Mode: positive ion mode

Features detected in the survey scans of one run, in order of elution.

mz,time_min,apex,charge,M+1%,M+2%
142.998,12.72,1.4e1,-,-,-
473.179,12.72,1.1e1,-,-,-
438.396,12.73,2.2e1,-,-,-
561.400,12.73,1.3e1,-,-,-
102.095,12.73,1.0e1,-,-,-
338.291,12.74,5.6e1,-,-,-
565.226,12.74,2.5e1,-,-,-
510.293,12.74,2.4e1,-,-,-
482.421,12.74,1.5e1,-,-,-
492.298,12.74,1.3e1,-,-,-
468.396,12.74,5.2e1,-,-,-
143.969,12.74,3.9e1,-,-,-
224.000,12.75,1.9e1,-,-,-
340.366,12.76,2.7e1,-,-,-
364.319,12.76,1.2e1,-,-,-
184.992,12.77,4.5e1,-,-,-
113.969,12.77,3.4e1,-,-,-
303.694,12.77,1.1e1,-,-,-
100.018,12.77,1.1e1,-,-,-
117.965,12.78,1.0e1,-,-,-
468.403,12.79,3.1e1,-,-,-
407.352,12.80,3.3e1,-,-,-
140.998,12.81,2.8e1,-,-,-
137.968,12.81,1.5e1,-,-,-
563.215,12.82,1.2e1,-,-,-
110.022,12.84,3.5e1,-,-,-
489.271,12.84,1.3e1,-,-,-
158.965,12.85,1.8e1,-,-,-
408.375,12.85,3.1e1,-,-,-
243.892,12.85,2.6e1,-,-,-
154.969,12.86,1.5e1,-,-,-
473.348,12.87,5.0e1,-,-,-
364.336,12.87,1.8e1,-,-,-
112.521,12.89,2.6e1,-,-,-
313.913,12.89,1.5e1,-,-,-
117.967,12.89,1.4e1,-,-,-
128.958,12.90,1.2e1,-,-,-
363.316,12.90,3.4e1,-,-,-
334.310,12.90,1.4e1,-,-,-
100.015,12.91,1.2e1,-,-,-
102.133,12.91,1.1e1,-,-,-
184.995,12.92,4.7e1,-,-,-
430.328,12.92,1.7e1,-,-,-
113.967,12.93,2.7e1,-,-,-
165.995,12.93,1.5e1,-,-,-
138.981,12.93,1.0e1,-,-,-
115.972,12.94,2.6e1,-,-,-
565.225,12.94,1.9e1,-,-,-
408.372,12.95,2.8e1,-,-,-
512.416,12.96,2.0e1,-,-,-
563.250,12.96,1.1e1,-,-,-
550.425,12.96,1.0e1,-,-,-
509.297,12.96,5.4e1,-,-,-
340.375,12.96,2.3e1,-,-,-
101.073,12.99,1.1e1,-,-,-
433.250,12.99,1.0e1,-,-,-
491.176,13.01,3.0e1,-,-,-
128.955,13.01,1.0e1,-,-,-
125.971,13.01,1.6e1,-,-,-
145.962,13.02,2.4e1,-,-,-
532.414,13.02,2.1e1,-,-,-
100.014,13.02,1.5e1,-,-,-
101.512,13.02,1.3e1,-,-,-
550.421,13.02,1.1e1,-,-,-
144.994,13.03,1.4e1,-,-,-
473.164,13.03,1.2e1,-,-,-
722.524,13.03,1.0e1,-,-,-
711.472,13.04,3.1e1,-,-,-
113.018,13.04,2.6e1,-,-,-
465.225,13.04,2.4e1,-,-,-
144.986,13.04,9.1e0,-,-,-
693.478,13.04,9.1e0,-,-,-
435.263,13.05,6.0e1,-,-,-
711.486,13.05,3.4e1,-,-,-
531.405,13.06,4.4e1,-,-,-
549.430,13.06,3.1e1,-,-,-
509.309,13.06,1.9e1,-,-,-
418.263,13.07,2.5e1,-,-,-
570.447,13.07,2.2e1,-,-,-
634.464,13.07,1.3e1,-,-,-
156.992,13.08,1.4e1,-,-,-
364.347,13.09,2.0e1,-,-,-
353.273,13.09,1.5e1,-,-,-
138.985,13.09,1.3e1,-,-,-
102.097,13.09,1.1e1,-,-,-
141.964,13.10,4.2e1,-,-,-
531.414,13.10,4.1e1,-,-,-
493.178,13.10,2.4e1,-,-,-
873.522,13.10,2.1e1,-,-,-
614.503,13.10,1.3e1,-,-,-
284.921,13.10,9.1e0,-,-,-
100.017,13.11,1.7e1,-,-,-
261.230,13.11,9.1e0,-,-,-
243.889,13.12,2.1e1,-,-,-
436.267,13.12,1.9e1,-,-,-
165.994,13.12,1.8e1,-,-,-
184.990,13.12,5.8e1,-,-,-
143.966,13.12,5.5e1,-,-,-
263.246,13.12,4.3e1,-,-,-
591.094,13.12,1.6e1,-,-,-
